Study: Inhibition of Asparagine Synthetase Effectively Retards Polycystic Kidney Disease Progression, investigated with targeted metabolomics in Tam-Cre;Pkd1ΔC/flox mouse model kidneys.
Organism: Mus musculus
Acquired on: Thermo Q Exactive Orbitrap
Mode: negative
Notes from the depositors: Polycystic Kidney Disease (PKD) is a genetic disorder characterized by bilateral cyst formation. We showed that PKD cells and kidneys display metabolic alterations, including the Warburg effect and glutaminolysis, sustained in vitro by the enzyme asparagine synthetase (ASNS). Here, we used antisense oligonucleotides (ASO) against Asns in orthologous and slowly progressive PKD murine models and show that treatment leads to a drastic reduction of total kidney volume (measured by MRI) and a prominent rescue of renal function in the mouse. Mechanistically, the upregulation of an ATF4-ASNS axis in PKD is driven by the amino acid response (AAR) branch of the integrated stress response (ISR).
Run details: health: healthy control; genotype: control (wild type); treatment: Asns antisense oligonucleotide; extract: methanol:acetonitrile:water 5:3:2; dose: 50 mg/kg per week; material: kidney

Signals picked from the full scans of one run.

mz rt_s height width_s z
445.239 143 2.6e5 16 -
160.937 143 1.3e5 2 -
551.362 143 9.3e4 6 -
261.985 143 7.8e4 4 -
85.030 143 6.5e4 2 -
792.532 143 6.3e4 2 -
116.925 143 2.9e5 6 -
277.184 143 2.3e5 8 -
552.273 143 1.6e5 2 -
196.029 143 8.4e4 9 -
455.277 143 7.4e4 3 -
128.933 143 6.6e4 2 -
168.989 143 9.5e4 13 -
156.912 143 7.7e4 3 -
922.491 143 7.4e4 2 -
624.203 143 7.2e4 2 -
271.119 143 6.9e4 2 -
862.608 143 2.4e5 2 1
677.449 143 1.0e5 7 -
311.259 143 9.4e4 1 -
485.327 143 7.4e4 2 -
724.486 143 7.3e4 2 -
237.186 144 4.2e5 1 -
136.863 144 2.5e5 7 -
580.360 144 1.2e5 4 -
273.134 144 1.1e5 8 -
345.168 144 1.0e5 8 -
94.981 144 2.5e5 20 -
567.481 144 2.0e5 1 -
297.280 144 1.8e5 4 -
265.181 144 1.2e5 1 -
561.438 144 1.1e5 11 -
512.290 144 1.1e5 5 -
82.954 144 1.1e5 9 -
98.737 144 1.0e5 1 -
160.038 144 1.0e5 6 -
218.852 144 1.0e5 9 -
723.497 144 9.8e4 2 -
838.561 144 9.0e4 4 -
589.336 144 8.6e4 5 -
393.287 144 7.6e4 5 -
365.211 144 7.4e4 3 -
95.280 144 5.3e5 2 -
95.392 144 2.2e5 2 -
98.025 144 8.7e4 10 -
275.054 144 7.0e4 3 -
91.282 144 2.4e5 2 -
98.171 144 2.1e5 2 -
315.254 144 1.7e5 2 -
160.937 144 1.6e5 5 -
159.942 144 1.6e5 11 -
287.114 144 1.0e5 24 -
98.283 144 9.8e4 2 -
91.394 144 9.5e4 3 -
563.248 144 9.3e4 2 -
212.002 144 8.0e4 2 -
383.317 144 6.5e4 3 -
452.294 144 6.2e4 4 -
99.926 145 4.1e5 1 -
481.302 145 8.7e4 10 -
202.076 145 8.2e4 2 -
119.035 145 6.7e4 3 -
126.965 145 7.0e5 67 -
66.010 145 9.1e4 11 -
85.030 145 7.3e4 3 -
413.166 145 6.8e4 2 -
557.334 145 7.2e4 2 -
242.176 145 6.7e4 2 -
249.186 145 1.6e5 1 -
500.234 145 1.3e5 1 -
375.278 146 1.5e5 6 -
185.082 146 1.1e5 9 -
673.563 146 3.5e5 1 1
333.220 146 9.8e4 4 -
85.725 146 5.7e5 1 -
85.836 146 2.2e5 1 -
389.331 146 2.1e5 11 -
848.553 146 2.0e5 1 -
874.569 146 1.9e5 1 -
873.564 146 1.6e5 2 -
607.443 146 1.2e5 1 -
415.270 146 8.3e4 1 -
361.187 147 3.0e5 1 -
97.328 147 2.4e5 1 -
301.166 147 1.9e5 1 -
871.443 147 1.6e5 3 1
313.079 147 1.2e5 11 -
527.253 147 1.2e5 2 -
389.282 147 1.1e5 8 -
347.171 147 9.0e4 2 -
618.485 147 7.8e4 5 -
455.277 147 7.4e4 3 -
631.497 147 6.6e4 2 -
145.051 147 2.1e5 2 -
786.508 147 2.0e5 4 1
725.995 147 1.2e5 2 -
627.539 147 1.1e5 4 -
305.216 147 8.9e4 6 -
907.533 147 8.0e4 2 -
229.108 147 7.8e4 6 -
